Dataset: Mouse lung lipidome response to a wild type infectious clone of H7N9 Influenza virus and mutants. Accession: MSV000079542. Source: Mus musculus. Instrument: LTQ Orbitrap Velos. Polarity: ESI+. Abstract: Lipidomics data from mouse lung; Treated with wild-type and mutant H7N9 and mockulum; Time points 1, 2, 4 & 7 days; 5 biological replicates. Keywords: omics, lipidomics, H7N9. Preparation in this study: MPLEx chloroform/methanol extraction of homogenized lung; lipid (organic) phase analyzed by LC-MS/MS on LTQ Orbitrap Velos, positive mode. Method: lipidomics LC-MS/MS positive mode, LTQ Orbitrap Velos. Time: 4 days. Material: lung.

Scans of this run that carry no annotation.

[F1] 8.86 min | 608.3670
+++ (> 20 %) | 590.4065 510.4291 563.3132 591.4764 550.2388 551.2856 545.4580 507.0400 548.3766 509.3542 423.2904 521.2294
++ (5–20 %) | 523.1530 553.2628 524.2772 599.0365 586.0385 527.5150 552.4250 573.3482 564.6371 503.5070

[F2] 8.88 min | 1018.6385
+++ (> 20 %) | 531.4493 532.3721 963.4154 1000.3737 1001.7091 897.4727 1001.0001
++ (5–20 %) | 408.9544 931.4673 761.5562 881.9133 959.5037 518.4454 981.6615 942.6459 871.7000 687.2798 878.7640 991.5229 355.2011 833.6200 630.4760

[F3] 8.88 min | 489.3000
+++ (> 20 %) | 377.1764 376.1734
++ (5–20 %) | 320.1108 321.1127 375.1699 433.2412 319.1077
+ (≤ 5 %) | 432.2358

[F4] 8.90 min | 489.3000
+++ (> 20 %) | 433.2243 432.2643
++ (5–20 %) | 377.1583 376.1570 434.0284
+ (≤ 5 %) | 431.2995

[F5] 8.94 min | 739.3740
+++ (> 20 %) | 721.4923 641.6599 545.4850 679.3461 554.5683 722.5175 600.3394 625.5303 653.6385 703.6005 665.6406 695.2772 533.4857 623.2300 206.1556 455.7144
++ (5–20 %) | 707.5188 682.1243 403.9753 408.8748 691.2207 692.9182

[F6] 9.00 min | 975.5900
+++ (> 20 %) | 488.3060 487.3133 489.3171 376.1683 375.1865 432.1607 431.2773 433.3165 377.2094
++ (5–20 %) | 975.5889 263.0238 320.1848 888.5201 776.7600
+ (≤ 5 %) | 319.1680 958.6344 919.4482 635.3407 835.6084 939.5288 673.4375 887.5425

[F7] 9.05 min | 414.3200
+++ (> 20 %) | 369.1696 211.1333 355.2117
++ (5–20 %) | 217.2357 145.0343 193.2341 397.3245 337.2410 351.3247
+ (≤ 5 %) | 396.2641 137.0452 123.1346 313.2019 109.0868 97.1028 253.2952 85.0511 271.3261 369.9937 175.1779

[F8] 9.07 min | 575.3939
+++ (> 20 %) | 488.3998 530.4735 557.3772 487.4052
++ (5–20 %) | 431.3132 512.2845 432.1877 558.4243 517.2685 435.3881 477.4508 181.2099 461.0103 515.4179 529.3583 404.3518 566.8191 417.2465 339.3606 353.6954 470.8860 137.0222

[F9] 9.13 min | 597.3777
+++ (> 20 %) | 579.3480 551.1412 552.3347 369.7461 541.1467 515.1701 580.3479 537.2380 561.1661 534.4791 496.3456 454.2919 533.6669 588.5319 409.2283
++ (5–20 %) | 475.9763 465.0977 507.8462 505.2854 426.3079 539.7896 538.2974

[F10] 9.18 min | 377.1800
+++ (> 20 %) | 321.1136 377.1769 320.1112 265.0508 264.0485
++ (5–20 %) | 263.0453
+ (≤ 5 %) | 319.1061

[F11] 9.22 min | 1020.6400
+++ (> 20 %) | 990.8223 801.2411 906.6385 693.3766 901.2999 965.6594 453.2765 880.4503 514.2112 928.5507 933.6421 958.3754 586.5110 915.2072 961.2294 1002.5815 890.6392 339.7014 976.8447 859.6294 511.0440 797.6472

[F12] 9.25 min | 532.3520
+++ (> 20 %) | 375.1703 431.2326 487.2948
+ (≤ 5 %) | 532.3527 319.1083

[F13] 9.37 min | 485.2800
+++ (> 20 %) | 468.3338 396.2392 429.2739 467.3571 359.2848 422.0573
++ (5–20 %) | 395.2738 440.3525 373.1970 225.1204 425.0717 397.2711 441.5153 335.3422 291.2083 365.4408 450.6902 423.9508 195.1466 221.9939 371.2675
+ (≤ 5 %) | 226.1505

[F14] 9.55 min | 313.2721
+++ (> 20 %) | 239.1123 257.1814 205.0412 295.1696 253.2117 95.1227 271.1578 83.0157 109.0462 123.0464
++ (5–20 %) | 91.1250 137.0848 97.0892 221.2611 148.9467 111.0341 281.2511 237.2637 183.0784 267.2276 296.0952 129.0017

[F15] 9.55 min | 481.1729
+++ (> 20 %) | 195.0404 425.1100 313.1182 181.0248
++ (5–20 %) | 165.0301 369.1806 369.0479 112.9992 481.1746 175.0145 283.1071 227.0450
+ (≤ 5 %) | 257.0551 231.0771 331.1303 189.0301 245.0922 213.0505

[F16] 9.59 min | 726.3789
+++ (> 20 %) | 708.3770 541.5425 628.4897 666.4209 690.2325 692.2704 688.3829 612.4291 724.6073
++ (5–20 %) | 604.9140 651.5669 383.1515 645.3281 644.3535 634.4526 641.2327 599.4606 638.4034 406.0580 709.6013 565.0500 540.6901

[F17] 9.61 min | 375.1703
+++ (> 20 %) | 319.1082 375.1706 263.0456

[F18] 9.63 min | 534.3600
+++ (> 20 %) | 433.2383 377.1765 376.1735 432.2357 489.3012
++ (5–20 %) | 375.1721 534.3674 488.3028
+ (≤ 5 %) | 431.2308 261.0335 264.0310 95.9286 120.0994 429.3329 313.1329

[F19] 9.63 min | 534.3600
+++ (> 20 %) | 489.3141 488.3961
++ (5–20 %) | 433.2661 432.2992 489.9570
+ (≤ 5 %) | 487.3784 431.3530

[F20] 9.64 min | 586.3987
+++ (> 20 %) | 487.2858
++ (5–20 %) | 526.3395 569.5098 431.2952 568.2951 523.3563 541.2845 530.5897 545.3415
+ (≤ 5 %) | 362.2680 551.3474 462.1774 505.3293 471.0743 281.2166 544.6506 391.4624 488.3044 481.3736 383.2365

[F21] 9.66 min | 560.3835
+++ (> 20 %) | 487.3115 542.1681 515.3892 543.3053 461.2907 497.1954
++ (5–20 %) | 524.7241 502.5513 431.3728 443.2695 479.3266 525.4385 342.3755 469.2544 486.2502 504.1743 500.2934 439.0394 184.1489 265.2160 523.0009 387.1369

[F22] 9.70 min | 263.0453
+++ (> 20 %) | 245.2115 203.0830
++ (5–20 %) | 175.1771 244.2676 235.1955 202.0310 189.2030 163.1926 246.1003 109.0591 123.1094 217.1748 153.1359 193.1501 161.1778 149.1785 195.0549 222.1071 205.0982 227.1969
+ (≤ 5 %) | 207.1317 145.0136

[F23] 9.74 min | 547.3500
+++ (> 20 %) | 530.4385 502.3652 529.3938 487.3448 362.1840
++ (5–20 %) | 538.7358 488.4055 501.7313 489.3441 288.2256 405.4180 442.3173 484.3559
+ (≤ 5 %) | 512.3700 504.9986 449.2629 535.7303 531.2109 471.1217 503.4313 475.9696 176.8271

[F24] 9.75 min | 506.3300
+++ (> 20 %) | 377.1768 461.2191 376.1740 433.2389 353.1858
++ (5–20 %) | 432.2357 375.1708 321.1146 320.1115 489.3029 405.1565
+ (≤ 5 %) | 388.8430 309.3477 175.1552

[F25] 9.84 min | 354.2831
+++ (> 20 %) | 103.0629 175.0703 337.2167
++ (5–20 %) | 336.2502 309.2431
+ (≤ 5 %) | 267.0450 255.1729

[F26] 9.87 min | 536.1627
+++ (> 20 %) | 299.0601 281.0497 149.0440 415.0341 344.9744
++ (5–20 %) | 359.0263 167.0540 223.0617 378.1775 341.0147 221.0833 377.1775 326.9618 379.1780 184.0726 435.2452 434.2419
+ (≤ 5 %) | 225.0415 239.0924 348.3579 201.0688 416.7639

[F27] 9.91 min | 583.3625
+++ (> 20 %) | 482.1578 481.1331 527.3010
++ (5–20 %) | 525.2310 538.3297 523.1943 565.3812 575.3496
+ (≤ 5 %) | 526.3418 520.3759 398.3716 534.1391 508.9388 566.4226 510.4072 463.2269

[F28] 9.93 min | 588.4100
+++ (> 20 %) | 570.4235 543.3024 525.4417 531.4201 489.3696 507.3534 530.4360 529.2274 553.2773 517.0999 571.4701 545.3632
++ (5–20 %) | 527.6897 533.2368 544.2258 552.5619 501.2524 371.4489 322.9603 487.3467 483.3708 490.2779

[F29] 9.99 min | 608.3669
+++ (> 20 %) | 590.6143 591.4259 510.5376 545.2884 563.3051 600.0179 391.3749 471.4430 423.4804 565.6855 548.1964 503.3585 589.8529 184.0933
++ (5–20 %) | 552.3241 572.4972 266.2872 268.1740 420.3306 478.2517 504.1706 515.7585

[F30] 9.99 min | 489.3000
+++ (> 20 %) | 377.1764 376.1734 433.2390
++ (5–20 %) | 375.1674 321.1144 320.1108 176.9912 432.2346
+ (≤ 5 %) | 313.2729 319.1096 415.2233

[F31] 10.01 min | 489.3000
+++ (> 20 %) | 433.2478 432.2811
++ (5–20 %) | 377.1885 376.2047 433.8667

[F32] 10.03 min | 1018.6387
+++ (> 20 %) | 531.2095 532.3840 1000.5531 960.8601 897.6012 958.7148
++ (5–20 %) | 974.2661 953.9904 722.3925 515.4871 846.6304 878.8668 641.8646 956.7618 781.3905 970.9102 600.1932 510.1376 932.7877 694.7192 873.8838 686.3376

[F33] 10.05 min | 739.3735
+++ (> 20 %) | 721.3789 722.4576 641.5631 545.4612 554.6365 397.1973 679.5490 695.6182 649.0198 703.2047 529.2395 665.4167 676.5093 195.0712
++ (5–20 %) | 619.5195 548.6298 253.1153 723.4789 711.3525 667.4323 455.2132 615.2524

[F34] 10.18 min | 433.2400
+++ (> 20 %) | 98.9837 377.1771
++ (5–20 %) | 321.1134 210.9489 320.1111 208.9517 376.1735 377.0888
+ (≤ 5 %) | 321.0266 117.0096

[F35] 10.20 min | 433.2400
+++ (> 20 %) | 377.2244 376.2034
++ (5–20 %) | 321.0047 322.9416 415.3375
+ (≤ 5 %) | 416.3337 289.1750 275.1026 375.2932 269.0413 388.3331

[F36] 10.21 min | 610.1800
+++ (> 20 %) | 355.0677 285.0080 221.0828 299.0602
++ (5–20 %) | 149.0439 281.0496 239.0934 400.9827 415.0341 418.9932 344.9750 266.9976
+ (≤ 5 %) | 167.0544 225.0414 359.0290

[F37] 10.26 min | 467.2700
+++ (> 20 %) | 449.2911 450.3010
++ (5–20 %) | 422.1966 404.2906 411.1774 459.2864 421.3679 245.1779
+ (≤ 5 %) | 313.3562 279.3349 393.1617 431.3874 407.1239 369.3998 323.1645 281.1819 433.1787 425.1521 327.2313 177.1600 298.2630 426.2445

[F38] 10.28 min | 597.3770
+++ (> 20 %) | 552.3477 579.3617 562.2272 355.3261 580.3666 539.4403 353.2976 509.3638 450.1924 505.3716 561.4857 371.2433 567.2307 538.0893 476.3008 454.5044 516.4006 534.6609 499.4995 339.1098 571.3146 370.1490

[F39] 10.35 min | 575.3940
+++ (> 20 %) | 530.4006 557.3478 488.3362 558.4763 390.4477 490.3124 487.3501 517.1600 529.4482
++ (5–20 %) | 477.5667 404.0670 512.8873 450.1284 357.1907 433.2898 319.1901 415.2795 501.1082 566.5439 375.1726 395.2727 531.4650

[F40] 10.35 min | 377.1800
+++ (> 20 %) | 377.1766 321.1137 320.1111
++ (5–20 %) | 265.0509 264.0486
+ (≤ 5 %) | 319.1082 263.0449

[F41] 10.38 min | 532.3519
+++ (> 20 %) | 375.1703 431.2327 487.2949
++ (5–20 %) | 532.3519
+ (≤ 5 %) | 319.1078

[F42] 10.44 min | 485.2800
+++ (> 20 %) | 485.2786
+ (≤ 5 %) | 429.2173 216.0293 371.0787 429.9658 291.2321

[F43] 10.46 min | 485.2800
+++ (> 20 %) | 485.2809 468.3115 429.2978 467.2426
++ (5–20 %) | 422.3584 359.2715 440.3137 476.9987
+ (≤ 5 %) | 469.3110 429.9259 439.2360 404.2470 419.4204 397.2954 449.4175 156.9832 335.3703 291.2555 177.1159 420.2024 425.0990 355.3361

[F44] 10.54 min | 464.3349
+++ (> 20 %) | 447.1751 243.1801 408.1492 446.3540 419.4332
++ (5–20 %) | 387.3203 217.1689 401.2382 405.2933 159.0367 173.0861 297.2148 123.0318 285.2932 303.2542 131.0684 145.0554 267.2006 135.0092 298.1565 407.2825 119.0965

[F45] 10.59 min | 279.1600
+++ (> 20 %) | 204.9710 261.1784 148.9816
++ (5–20 %) | 243.1463 165.0459 233.1617
+ (≤ 5 %) | 223.0690 167.0264 163.1707 146.9990 251.1605 109.1252 145.0832 135.1343 219.2294 205.8397

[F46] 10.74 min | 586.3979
+++ (> 20 %) | 569.4451 568.3871 435.3295
++ (5–20 %) | 541.3322 505.4427 482.2902 529.3015 523.3127 487.3233 201.1575 245.1450 431.2206 500.9799 570.3129 481.4561 377.1045
+ (≤ 5 %) | 527.5156 526.4611 554.3525 510.2877 528.3336 465.5585

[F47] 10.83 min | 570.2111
+++ (> 20 %) | 552.2918 553.3594 385.3394 449.1330
++ (5–20 %) | 525.3423 311.2312 507.4363 465.2744 483.2516
+ (≤ 5 %) | 489.4892 512.3726 215.0879 478.3292 554.1182 283.2879 293.3138 524.5957 379.3479 386.1503 472.3816 481.4507 371.2109

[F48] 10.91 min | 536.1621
+++ (> 20 %) | 299.0601 281.0495 149.0440 415.0343 344.9743
++ (5–20 %) | 359.0264 167.0544 341.0159 223.0622 221.0832 239.0931 326.9640
+ (≤ 5 %) | 147.0648 225.0416 503.1041 355.0691

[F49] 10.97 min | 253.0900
+++ (> 20 %) | 235.1367 210.9880 195.0774 217.1296 207.0698
++ (5–20 %) | 193.1558 179.1829 151.1516 235.7642 165.1268 153.1279 225.2048 139.1273 123.1376 175.0480 97.1202
+ (≤ 5 %) | 109.1327 137.1029 127.0919 169.0686 207.8888 197.1876

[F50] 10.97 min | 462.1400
+++ (> 20 %) | 359.0262 100.1115 341.0180 341.3027 149.0449 342.3046 338.7192 179.1085 268.2891 363.4215 423.2071 117.9954 90.9112
++ (5–20 %) | 238.2221 340.9763 254.0627

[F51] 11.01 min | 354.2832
+++ (> 20 %) | 103.0568 175.0414 337.2077
++ (5–20 %) | 336.3248
+ (≤ 5 %) | 309.2578 267.0696

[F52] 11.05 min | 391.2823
+++ (> 20 %) | 148.9624 279.1243 113.1385 261.0754
++ (5–20 %) | 166.9776 373.3100
+ (≤ 5 %) | 374.2299 237.2103 346.3524 333.2284

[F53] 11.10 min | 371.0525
+++ (> 20 %) | 355.0460 259.1319 328.9927 353.1490 241.1755 311.1351 129.0480 147.0158 268.2509
++ (5–20 %) | 195.0658 294.9579 354.2332 326.3494 283.0655 325.3029 312.2183 111.0141 352.2412 269.1786
+ (≤ 5 %) | 160.9887 271.1077 313.2306

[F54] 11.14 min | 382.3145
+++ (> 20 %) | 103.0353 175.0700 337.2242 364.3096 365.3675
++ (5–20 %) | 323.2240 322.1568 319.2289 219.2253 325.3446 284.2920
+ (≤ 5 %) | 304.1877 323.9084 283.2254 305.2660 278.2760 298.1935 291.2577 262.2252 208.1522 210.1609 205.1807

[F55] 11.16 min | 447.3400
+++ (> 20 %) | 431.0655 289.1412 141.0179 307.1230 429.2132
++ (5–20 %) | 430.1574 85.0932 99.1209 402.3190 447.3464 391.1183
+ (≤ 5 %) | 384.2140 148.9691 387.3972 401.3963 432.2629 405.2236 342.9617 419.2795 287.9911 341.0905

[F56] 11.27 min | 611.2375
+++ (> 20 %) | 285.0085 356.0689 286.0082 149.0442 221.0829 355.0684 299.0605 300.0603 239.0941 281.0504 222.0838 401.9822 282.0510
++ (5–20 %) | 345.9734 266.9966 344.9738 167.0547 419.9919 400.9807 240.0958 150.0417 267.9973

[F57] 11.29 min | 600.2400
+++ (> 20 %) | 449.1465 393.0841
++ (5–20 %) | 451.1575 395.0970 133.0852 394.0877
+ (≤ 5 %) | 450.1476 177.1140 111.8953

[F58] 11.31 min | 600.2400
+++ (> 20 %) | 449.1709 451.2055 555.3036 583.4860 494.3093
++ (5–20 %) | 582.5186 450.0081 554.4500 537.4364
+ (≤ 5 %) | 496.3571 519.4297 415.2165 564.2773 540.6576 459.3741 257.2953 221.1474 584.4561 313.2908 591.4094 479.1232 395.0343

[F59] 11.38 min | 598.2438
+++ (> 20 %) | 449.1255 553.3809 494.1972
++ (5–20 %) | 580.4615 535.3333 497.2880 581.4540
+ (≤ 5 %) | 392.9996 540.4509 563.4700 538.2967 579.8414 516.3068 457.4476 517.4375 552.6729 406.3484 477.3605

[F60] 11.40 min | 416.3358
+++ (> 20 %) | 357.2225 339.2262 144.9880 371.2051 237.1667
++ (5–20 %) | 353.2056 255.1141 219.1490 398.2327 269.1517 399.2986
+ (≤ 5 %) | 85.0251 283.2091 181.0938 157.0638 358.1313 153.1096 241.1625 103.0838 144.0804 311.2316
